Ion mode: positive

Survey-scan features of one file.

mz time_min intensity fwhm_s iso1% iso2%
686.661 17.44 7.8e1 10 - -
399.323 17.44 7.5e1 5 - -
394.340 17.44 7.4e1 12 - -
693.510 17.44 7.0e1 3 - -
652.670 17.44 6.8e1 5 - -
483.459 17.44 6.1e1 7 - -
740.637 17.44 6.1e1 5 - -
766.556 17.44 6.0e1 3 - -
837.580 17.44 5.3e1 3 - -
679.460 17.44 4.8e1 5 - -
413.277 17.44 3.5e1 3 - -
479.427 17.45 1.1e2 6 - -
821.602 17.45 9.4e1 4 59 -
466.416 17.45 9.2e1 4 - -
379.306 17.45 8.6e1 22 - -
439.394 17.45 8.2e1 15 - -
714.617 17.45 8.2e1 4 - -
411.358 17.45 7.7e1 4 - -
537.513 17.45 7.4e1 4 - -
668.584 17.45 7.2e1 8 - -
533.361 17.45 6.8e1 3 - -
830.646 17.45 5.9e1 2 - -
705.540 17.45 5.4e1 3 - -
660.501 17.45 5.3e1 9 - -
349.293 17.45 5.0e1 12 - -
679.694 17.45 4.3e1 5 - -
427.390 17.45 4.2e1 3 - -
732.736 17.45 3.5e1 6 - -
832.642 17.45 3.4e1 6 - -
703.705 17.45 3.1e1 4 - -
532.479 17.45 1.1e2 5 - -
601.502 17.45 1.1e2 7 - -
821.595 17.45 1.0e2 7 56 -
817.639 17.45 9.1e1 5 - -
559.470 17.45 8.6e1 6 - -
533.477 17.45 8.2e1 11 - -
623.627 17.45 7.3e1 5 - -
336.294 17.45 5.4e1 15 - -
367.321 17.45 4.8e1 7 - -
555.572 17.45 4.3e1 6 - -
525.530 17.45 4.2e1 4 - -
459.354 17.46 1.1e2 17 - -
659.522 17.46 7.7e1 4 - -
446.336 17.46 7.1e1 3 - -
422.368 17.46 6.8e1 14 - -
661.507 17.46 6.3e1 4 - -
786.626 17.46 6.2e1 7 - -
790.609 17.46 5.1e1 7 - -
677.679 17.46 5.1e1 10 - -
758.591 17.46 4.1e1 4 - -
418.323 17.46 3.3e1 3 - -
546.500 17.47 1.1e2 3 - -
424.369 17.47 1.1e2 7 - -
480.435 17.47 1.1e2 17 - -
644.612 17.47 9.8e1 17 - -
607.599 17.47 9.3e1 6 - -
450.400 17.47 8.5e1 8 - -
371.284 17.47 7.4e1 4 - -
595.595 17.47 7.3e1 5 - -
425.379 17.47 6.9e1 10 - -
436.379 17.47 6.9e1 6 - -
395.332 17.47 6.5e1 6 - -
689.679 17.47 4.9e1 4 - -
680.704 17.47 4.6e1 9 - -
777.569 17.48 9.9e1 4 - -
521.471 17.48 8.5e1 5 - -
730.575 17.48 5.5e1 6 - -
674.512 17.48 4.9e1 3 - -
584.602 17.48 4.7e1 5 - -
612.180 17.48 4.1e1 6 - -
331.212 17.48 3.3e1 5 - -
616.480 17.49 1.1e2 7 - -
475.393 17.49 1.1e2 9 - -
660.640 17.49 1.0e2 35 59 -
703.557 17.49 1.0e2 3 - -
466.422 17.49 9.2e1 9 - -
539.533 17.49 7.4e1 3 - -
502.417 17.49 7.4e1 3 - -
421.344 17.49 6.4e1 3 - -
582.481 17.49 5.9e1 5 - -
537.423 17.49 4.5e1 4 - -
712.234 17.49 3.9e1 5 - -
689.536 17.50 1.1e2 12 - -
617.480 17.50 1.1e2 7 - -
527.436 17.50 1.0e2 6 - -
501.412 17.50 8.8e1 7 - -
749.525 17.50 8.7e1 4 - -
742.612 17.50 8.3e1 7 - -
397.340 17.50 7.7e1 14 - -
678.691 17.50 6.9e1 11 - -
409.353 17.50 6.8e1 12 - -
702.214 17.50 5.9e1 8 - -
341.936 17.50 4.7e1 8 - -
667.547 17.50 4.6e1 5 - -
625.639 17.50 4.6e1 4 - -
355.292 17.50 4.0e1 5 - -
716.718 17.50 3.2e1 5 - -
584.488 17.50 1.0e2 10 - -
478.425 17.50 9.4e1 5 - -
638.648 17.50 8.5e1 4 - -
746.576 17.50 7.7e1 8 - -
525.519 17.50 6.0e1 8 - -
639.660 17.50 3.2e1 4 - -
698.604 17.51 1.1e2 6 - -
455.390 17.51 1.0e2 6 - -
540.551 17.51 9.9e1 20 - -
480.444 17.51 9.7e1 9 - -
763.536 17.51 7.0e1 4 - -
637.645 17.51 6.2e1 13 - -
725.605 17.51 4.5e1 5 - -
705.139 17.51 3.2e1 2 - -
495.452 17.52 1.0e2 4 - -
543.453 17.52 1.0e2 5 - -
705.518 17.52 9.7e1 5 47 -
577.542 17.52 8.9e1 9 - -
619.598 17.52 7.7e1 4 - -
599.510 17.52 7.4e1 4 - -
549.512 17.52 7.3e1 5 - -
575.521 17.52 7.0e1 5 - -
381.320 17.52 5.3e1 12 - -
403.303 17.52 4.9e1 9 - -
511.500 17.52 4.6e1 4 - -
291.255 17.52 4.6e1 8 - -
541.547 17.52 4.5e1 6 - -
568.576 17.53 1.1e2 5 - -
459.344 17.53 1.0e2 5 - -
467.419 17.53 9.3e1 7 - -
535.487 17.53 8.6e1 12 - -
195.124 17.53 4.3e1 21 - -
486.828 17.53 3.1e1 3 - -
700.576 17.54 1.1e2 11 - -
494.460 17.54 1.1e2 8 - -
560.513 17.54 1.1e2 7 - -
516.437 17.54 8.0e1 10 - -
655.563 17.54 7.5e1 6 - -
547.496 17.54 6.7e1 9 - -
661.480 17.54 6.7e1 4 - -
748.587 17.54 3.8e1 6 - -
654.559 17.55 1.1e2 6 - -
461.377 17.55 9.8e1 7 - -
512.512 17.55 7.5e1 6 41 -
380.326 17.55 7.4e1 2 - -
421.350 17.55 7.3e1 9 - -
617.576 17.55 7.2e1 3 - -
476.417 17.55 7.1e1 6 - -
649.642 17.55 6.6e1 7 - -
653.542 17.55 6.0e1 5 - -
527.543 17.55 4.3e1 4 - -
760.587 17.55 4.1e1 5 - -
528.547 17.55 4.0e1 12 - -
327.249 17.55 3.6e1 6 - -
377.312 17.55 3.5e1 5 - -
585.485 17.55 1.0e2 11 - -
645.504 17.55 8.1e1 8 - -
541.441 17.55 7.8e1 6 - -
555.458 17.55 7.3e1 4 - -
593.581 17.55 7.3e1 8 - -
965.267 17.55 6.7e1 6 - -
609.619 17.55 6.5e1 5 - -
630.484 17.55 6.5e1 5 - -
666.690 17.55 5.5e1 10 - -
472.381 17.55 5.0e1 16 - -
677.506 17.55 4.3e1 3 - -
716.700 17.55 4.0e1 6 - -
504.444 17.56 8.8e1 16 - -
446.333 17.56 7.0e1 4 - -
703.545 17.56 6.9e1 7 - -
647.620 17.56 6.8e1 9 - -
411.360 17.56 6.7e1 6 - -
539.537 17.56 6.3e1 5 - -
692.697 17.56 5.6e1 7 - -
610.192 17.56 5.4e1 10 164 -
426.397 17.56 5.0e1 8 - -
1024.280 17.56 4.1e1 4 - -
718.714 17.56 4.0e1 7 - -
518.460 17.57 9.7e1 3 - -
1049.306 17.57 9.5e1 5 74 74
688.676 17.57 7.7e1 8 - -
638.657 17.57 7.7e1 6 - -
661.652 17.57 5.6e1 9 - -
367.314 17.57 5.4e1 9 - -
625.652 17.57 4.1e1 7 - -
1025.301 17.57 3.5e1 4 - -
520.475 17.58 1.1e2 9 - -
490.426 17.58 7.8e1 9 - -
668.599 17.58 7.4e1 5 - -
652.674 17.58 6.9e1 11 - -
498.500 17.58 5.6e1 11 - -
611.638 17.58 4.3e1 5 - -
112.090 17.58 3.7e1 4 - -
612.651 17.58 3.3e1 5 - -
563.528 17.59 8.6e1 3 - -
514.432 17.59 8.3e1 7 - -
102.091 17.59 7.0e1 40 - -
380.329 17.59 6.4e1 4 - -
395.332 17.59 6.4e1 5 - -
539.438 17.59 5.1e1 5 - -
788.620 17.59 4.7e1 4 - -
966.256 17.59 4.4e1 4 - -
182.190 17.59 3.9e1 16 - -
392.304 17.59 3.3e1 4 - -
628.553 17.60 1.1e2 6 - -
478.439 17.60 1.0e2 5 - -
963.256 17.60 7.4e1 8 84 -
633.608 17.60 6.8e1 7 - -
727.569 17.60 3.7e1 6 - -
554.550 17.61 1.1e2 6 - -
464.414 17.61 1.0e2 13 - -
506.464 17.61 9.9e1 4 - -
663.471 17.61 7.9e1 8 - -
659.520 17.61 7.8e1 12 - -
232.018 17.61 7.5e1 3 - -
613.502 17.61 6.4e1 4 - -
751.532 17.61 5.6e1 5 - -
660.509 17.61 5.6e1 3 - -
190.987 17.61 5.1e1 8 - -
313.236 17.61 1.1e2 18 - -
575.431 17.61 9.9e1 5 - -
399.312 17.61 7.2e1 4 - -
229.139 17.61 6.4e1 18 - -
691.518 17.61 6.3e1 8 - -
1022.226 17.61 6.0e1 5 78 -
359.243 17.61 5.7e1 19 - -
145.989 17.61 5.5e1 8 - -
611.627 17.61 5.4e1 6 - -
745.576 17.61 4.4e1 10 - -
651.667 17.61 4.4e1 12 - -
679.691 17.61 3.4e1 7 - -
429.311 17.62 1.0e2 4 - -
533.369 17.62 1.0e2 16 - -
371.282 17.62 8.8e1 5 - -
609.611 17.62 7.5e1 7 - -
547.380 17.62 5.6e1 5 - -
717.550 17.62 4.5e1 5 - -
416.313 17.62 3.9e1 6 - -
415.304 17.63 1.1e2 44 - -
1019.228 17.63 1.0e2 8 87 85
689.536 17.63 7.6e1 6 - -
707.504 17.63 7.4e1 7 - -
705.523 17.63 6.4e1 5 - -
595.596 17.63 6.1e1 4 - -
765.523 17.63 4.4e1 4 - -
355.287 17.63 4.0e1 5 - -
1019.237 17.64 1.0e2 8 85 83
646.630 17.64 9.9e1 6 - -
546.497 17.64 9.0e1 4 - -
591.573 17.64 6.8e1 5 - -
749.543 17.64 5.4e1 8 - -
747.569 17.64 4.6e1 5 - -
716.556 17.64 4.3e1 3 - -
612.183 17.64 3.7e1 5 - -
459.344 17.65 1.1e2 6 - -
415.299 17.65 1.1e2 3 - -
685.581 17.65 7.5e1 4 - -
619.595 17.65 7.4e1 3 - -
413.276 17.65 6.2e1 11 - -
692.699 17.65 5.4e1 6 - -
709.501 17.65 5.1e1 5 - -
661.486 17.65 5.0e1 4 - -
430.322 17.65 4.8e1 8 - -
694.504 17.65 3.7e1 4 - -
596.620 17.66 1.1e2 9 - -
492.442 17.66 1.1e2 19 - -
778.240 17.66 1.1e2 4 - -
560.518 17.66 9.2e1 4 - -
674.648 17.66 9.1e1 10 - -
617.474 17.66 8.5e1 5 - -
573.440 17.66 8.4e1 5 - -
450.395 17.66 7.8e1 10 - -
486.399 17.66 6.2e1 4 - -
700.673 17.66 4.6e1 6 - -
424.366 17.66 1.0e2 12 - -
541.452 17.66 8.6e1 7 - -
605.571 17.66 8.0e1 4 - -
488.398 17.66 7.3e1 13 - -
619.448 17.66 7.2e1 10 - -
679.478 17.66 6.3e1 5 - -
779.232 17.66 5.3e1 3 - -
505.323 17.66 5.2e1 5 - -
665.674 17.66 5.1e1 12 - -
554.562 17.67 1.1e2 10 - -
477.409 17.67 9.9e1 10 - -
612.523 17.67 9.5e1 4 - -
439.397 17.67 8.6e1 3 - -
672.534 17.67 7.8e1 15 - -
704.553 17.67 5.6e1 6 - -
675.666 17.67 3.9e1 5 - -
491.423 17.68 1.1e2 5 - -
519.459 17.68 1.0e2 4 - -
551.516 17.68 1.0e2 3 - -
654.574 17.68 9.4e1 4 - -
437.376 17.68 9.4e1 9 - -
657.558 17.68 8.9e1 5 - -
540.444 17.68 8.6e1 7 - -
626.533 17.68 8.5e1 6 - -
655.545 17.68 6.3e1 5 - -
511.500 17.68 5.2e1 4 - -
692.524 17.68 4.5e1 5 - -
542.565 17.68 3.7e1 5 - -
429.318 17.69 1.1e2 13 - -
623.630 17.69 9.3e1 10 - -
393.313 17.69 6.4e1 5 - -
718.712 17.69 3.9e1 2 - -
816.639 17.69 3.3e1 7 - -
630.593 17.70 1.1e2 20 - -
467.426 17.70 9.6e1 17 - -
411.355 17.70 8.4e1 5 - -
539.444 17.70 7.9e1 4 - -
554.463 17.70 7.0e1 6 - -
669.569 17.70 6.3e1 9 - -
688.670 17.70 5.9e1 7 - -
754.646 17.70 5.5e1 7 - -
336.299 17.70 5.5e1 8 - -
652.553 17.70 5.3e1 6 - -
625.509 17.70 4.4e1 2 - -
702.696 17.70 4.4e1 5 - -
482.828 17.70 3.3e1 6 - -
596.607 17.71 9.7e1 5 - -
431.329 17.71 8.9e1 6 - -
581.580 17.71 8.2e1 12 - -
703.554 17.71 8.1e1 5 - -
470.444 17.71 6.3e1 6 - -
645.494 17.71 5.2e1 9 - -
649.481 17.71 4.7e1 4 - -
588.534 17.72 1.1e2 7 - -
506.457 17.72 1.1e2 9 - -
598.511 17.72 1.0e2 10 - -
421.345 17.72 9.5e1 4 - -
516.443 17.72 8.6e1 10 - -
397.341 17.72 8.5e1 10 - -
526.533 17.72 8.3e1 7 - -
423.355 17.72 8.2e1 11 - -
476.407 17.72 8.0e1 6 - -
422.362 17.72 7.0e1 7 - -
653.525 17.72 6.0e1 5 - -
525.515 17.72 5.8e1 8 - -
687.202 17.72 4.1e1 6 - -
547.402 17.72 1.1e2 6 - -
494.455 17.72 1.1e2 7 - -
518.460 17.72 1.0e2 7 - -
397.347 17.72 8.3e1 10 - -
437.379 17.72 8.2e1 6 - -
395.338 17.72 7.9e1 21 - -
394.339 17.72 6.6e1 13 - -
637.641 17.72 6.0e1 6 - -
474.393 17.72 5.7e1 7 - -
611.640 17.72 5.0e1 4 - -
406.335 17.72 4.3e1 5 - -
456.445 17.72 3.4e1 5 - -
521.470 17.73 1.1e2 14 - -
501.404 17.73 1.1e2 13 - -
453.407 17.73 9.8e1 14 - -
523.487 17.73 9.7e1 12 - -
467.419 17.73 9.7e1 5 - -
698.613 17.73 9.6e1 14 - -
502.417 17.73 8.9e1 7 - -
565.553 17.73 8.1e1 9 - -
714.571 17.73 7.3e1 7 - -
393.319 17.73 7.2e1 15 - -
500.416 17.73 6.3e1 4 - -
472.384 17.73 6.2e1 6 - -
716.560 17.73 5.6e1 5 - -
621.436 17.73 5.5e1 4 - -
674.504 17.73 5.3e1 7 - -
651.667 17.73 5.0e1 7 - -
790.594 17.73 4.6e1 3 - -
615.497 17.74 1.2e2 8 - -
582.597 17.74 1.1e2 7 - -
587.490 17.74 1.1e2 5 - -
421.351 17.74 1.1e2 5 - -
702.544 17.74 1.1e2 16 - -
624.635 17.74 1.0e2 5 - -
583.482 17.74 9.1e1 9 - -
409.350 17.74 8.8e1 10 - -
433.350 17.74 8.7e1 12 - -
549.509 17.74 8.7e1 7 - -
663.484 17.74 8.0e1 6 - -
371.278 17.74 7.4e1 5 - -
457.348 17.74 6.9e1 7 - -
338.342 17.74 6.8e1 16 - -
658.636 17.74 6.5e1 10 - -
706.714 17.74 5.7e1 12 - -
554.453 17.74 5.1e1 5 - -
638.542 17.74 4.9e1 6 - -
720.733 17.74 4.7e1 5 - -
444.346 17.74 4.4e1 4 - -
523.850 17.74 4.4e1 8 - -
718.725 17.74 4.1e1 4 - -
767.514 17.74 3.4e1 5 - -
480.439 17.75 1.1e2 10 - -
568.579 17.75 1.1e2 13 - -
676.668 17.75 8.9e1 18 - -
638.653 17.75 8.8e1 8 - -
627.519 17.75 8.8e1 4 - -
540.452 17.75 8.8e1 7 - -
464.409 17.75 8.6e1 4 - -
322.295 17.75 8.0e1 9 - -
539.438 17.75 8.0e1 4 - -
399.315 17.75 7.6e1 4 - -
678.688 17.75 7.5e1 11 - -
